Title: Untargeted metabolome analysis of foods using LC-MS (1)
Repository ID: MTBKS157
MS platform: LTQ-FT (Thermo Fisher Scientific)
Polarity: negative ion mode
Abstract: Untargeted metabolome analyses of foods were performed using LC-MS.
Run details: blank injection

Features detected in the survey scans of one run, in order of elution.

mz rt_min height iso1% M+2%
394.580 65.25 1.3e3 - -
460.341 65.25 1.0e3 - -
540.969 65.30 7.6e2 - -
552.420 65.36 1.1e3 - -
690.519 65.41 1.9e3 - -
1104.812 65.41 8.4e2 - -
613.818 65.52 1.8e3 - -
339.197 65.52 7.4e2 - -
460.369 65.52 6.2e2 - -
789.200 65.63 1.7e3 - -
394.605 65.63 1.3e3 - -
424.962 65.63 1.2e3 - -
920.726 65.63 9.5e2 - -
368.300 65.63 6.9e2 - -
502.209 65.69 7.6e2 - -
552.448 65.74 1.7e3 - -
394.609 65.85 1.5e3 - -
424.965 65.85 1.4e3 - -
460.378 65.85 1.1e3 - -
502.227 65.85 1.1e3 - -
373.238 65.85 9.2e2 - -
518.087 65.85 7.0e2 - -
357.244 65.96 1.2e3 - -
519.583 65.96 6.5e2 85 -
405.264 66.02 7.0e2 - -
690.530 66.07 1.9e3 - -
502.195 66.07 6.2e2 - -
690.512 66.12 1.8e3 - -
552.418 66.12 1.0e3 - -
424.930 66.12 6.5e2 - -
789.134 66.12 5.9e2 - -
613.818 66.24 2.1e3 - -
789.191 66.29 1.6e3 - -
339.233 66.34 7.5e2 - -
400.030 66.34 5.8e2 - -
257.156 66.40 1.7e3 - -
333.208 66.45 1.9e3 21 14
367.191 66.45 6.7e2 - -
368.297 66.45 5.8e2 - -
339.197 66.51 1.0e3 - -
1110.263 66.51 5.3e2 - -
347.223 66.51 5.2e2 - -
355.228 66.62 6.7e2 - -
424.964 66.67 1.4e3 - -
1381.056 66.67 1.3e3 - -
502.227 66.67 1.2e3 - -
749.417 66.67 6.1e2 - -
243.159 66.73 5.3e2 - -
357.244 66.78 1.2e3 - -
424.950 66.78 1.1e3 - -
317.213 66.78 9.9e2 - -
299.184 66.78 6.8e2 - -
502.200 66.78 5.3e2 - -
424.959 66.84 1.4e3 - -
331.192 66.84 1.0e3 - -
502.219 66.84 9.4e2 - -
403.249 66.89 9.6e2 - -
460.352 66.89 6.7e2 - -
613.795 66.95 1.3e3 - -
789.153 66.95 9.9e2 - -
690.556 67.01 1.5e3 - -
613.841 67.01 1.3e3 - -
394.614 67.01 7.7e2 - -
339.197 67.01 7.1e2 - -
424.954 67.12 1.2e3 - -
371.223 67.23 1.4e3 - -
394.597 67.23 1.1e3 - -
920.690 67.23 8.6e2 - -
457.198 67.23 5.1e2 - -
331.192 67.28 1.5e3 - -
552.438 67.34 1.3e3 - -
1104.843 67.34 7.4e2 - -
271.172 67.34 6.4e2 - -
424.957 67.39 1.1e3 - -
394.605 67.39 9.2e2 - -
339.233 67.45 6.8e2 - -
339.198 67.45 6.0e2 - -
1110.325 67.45 5.2e2 - -
613.785 67.50 1.1e3 - -
421.259 67.56 1.6e3 - -
385.202 67.56 6.5e2 - -
419.243 67.56 6.5e2 - -
690.514 67.62 1.7e3 - -
311.166 67.62 1.3e3 - -
552.416 67.62 1.1e3 - -
394.589 67.62 8.4e2 - -
690.498 67.62 7.3e2 - -
552.407 67.62 5.9e2 - -
233.153 67.62 5.2e2 - -
789.168 67.67 1.5e3 - -
552.424 67.67 1.4e3 - -
325.182 67.67 1.1e3 - -
1380.996 67.73 1.1e3 - -
460.358 67.73 9.2e2 - -
394.582 67.73 8.4e2 - -
1382.932 67.73 6.0e2 - -
482.421 67.73 5.8e2 - -
552.426 67.78 1.5e3 - -
424.944 67.78 1.2e3 - -
394.592 67.78 1.1e3 - -
559.883 67.78 6.2e2 - -
368.287 67.78 6.1e2 - -
343.228 67.84 5.7e2 - -
394.601 67.90 1.2e3 - -
424.953 67.95 1.3e3 - -
357.207 67.95 5.5e2 - -
339.197 68.01 9.6e2 - -
470.238 68.01 5.4e2 - -
789.193 68.06 1.6e3 - -
502.225 68.06 1.0e3 - -
339.233 68.12 7.7e2 - -
387.217 68.12 7.2e2 - -
789.152 68.17 1.7e3 - -
394.586 68.17 1.4e3 - -
424.938 68.17 1.4e3 - -
460.347 68.17 8.4e2 - -
271.172 68.17 6.3e2 - -
789.183 68.28 1.9e3 - -
460.365 68.28 1.1e3 - -
375.254 68.28 8.0e2 - -
368.290 68.28 6.2e2 - -
1104.821 68.34 8.8e2 - -
403.249 68.39 7.4e2 - -
490.124 68.39 5.8e2 - -
475.209 68.45 5.6e2 - -
396.239 68.50 1.1e3 - -
920.724 68.50 8.8e2 - -
424.956 68.56 1.2e3 - -
394.601 68.56 1.1e3 - -
1104.844 68.56 8.6e2 - -
613.824 68.61 2.1e3 - -
552.446 68.61 1.4e3 - -
424.963 68.61 1.1e3 - -
394.606 68.61 1.1e3 - -
460.375 68.61 1.0e3 - -
347.223 68.61 9.7e2 - -
297.151 68.61 5.4e2 - -
502.226 68.67 9.1e2 - -
407.243 68.67 7.9e2 - -
920.712 68.67 7.4e2 - -
405.264 68.72 5.4e2 - -
552.454 68.78 1.4e3 - -
424.970 68.78 1.3e3 - -
394.616 68.78 1.2e3 - -
502.234 68.78 8.5e2 - -
403.248 68.78 8.5e2 - -
339.197 68.78 8.5e2 - -
552.427 68.83 1.5e3 - -
375.254 68.83 7.2e2 - -
303.198 68.89 1.2e3 - -
355.228 68.89 7.9e2 - -
613.835 68.94 2.1e3 - -
789.212 68.94 1.7e3 - -
1104.876 68.94 6.7e2 - -
424.980 69.00 7.5e2 - -
403.212 69.00 6.5e2 - -
613.816 69.10 2.1e3 - -
690.541 69.10 2.1e3 - -
690.553 69.16 2.1e3 - -
789.196 69.16 1.6e3 - -
394.609 69.16 1.2e3 - -
359.205 69.16 5.5e2 - -
417.228 69.21 7.8e2 - -
406.899 69.27 7.4e2 - -
368.308 69.27 7.0e2 - -
345.226 69.32 9.5e2 - -
271.190 69.32 6.7e2 - -
394.612 69.49 1.5e3 - -
424.967 69.49 1.3e3 - -
502.228 69.49 1.0e3 - -
613.858 69.55 1.8e3 - -
453.248 69.55 1.0e3 - -
394.632 69.55 9.3e2 - -
424.987 69.55 8.7e2 - -
502.252 69.55 5.2e2 - -
570.191 69.60 5.5e2 - -
424.975 69.66 1.1e3 - -
339.234 69.66 9.7e2 - -
394.620 69.71 1.0e3 - -
460.390 69.71 8.6e2 - -
421.222 69.71 6.3e2 - -
613.850 69.82 2.1e3 - -
789.228 69.82 1.7e3 - -
421.259 69.82 1.6e3 - -
389.233 69.82 1.5e3 - -
1381.106 69.82 1.1e3 - -
424.981 69.82 1.1e3 - -
920.760 69.82 8.0e2 - -
502.246 69.82 7.7e2 - -
355.228 69.82 7.0e2 - -
367.192 69.82 6.0e2 - -
552.470 69.88 1.2e3 - -
920.733 69.93 8.6e2 - -
375.254 69.93 8.0e2 - -
1381.057 69.99 1.2e3 - -
339.197 69.99 9.9e2 - -
403.249 69.99 8.9e2 - -
359.205 69.99 6.6e2 - -
475.209 69.99 6.3e2 - -
467.227 70.04 7.4e2 - -
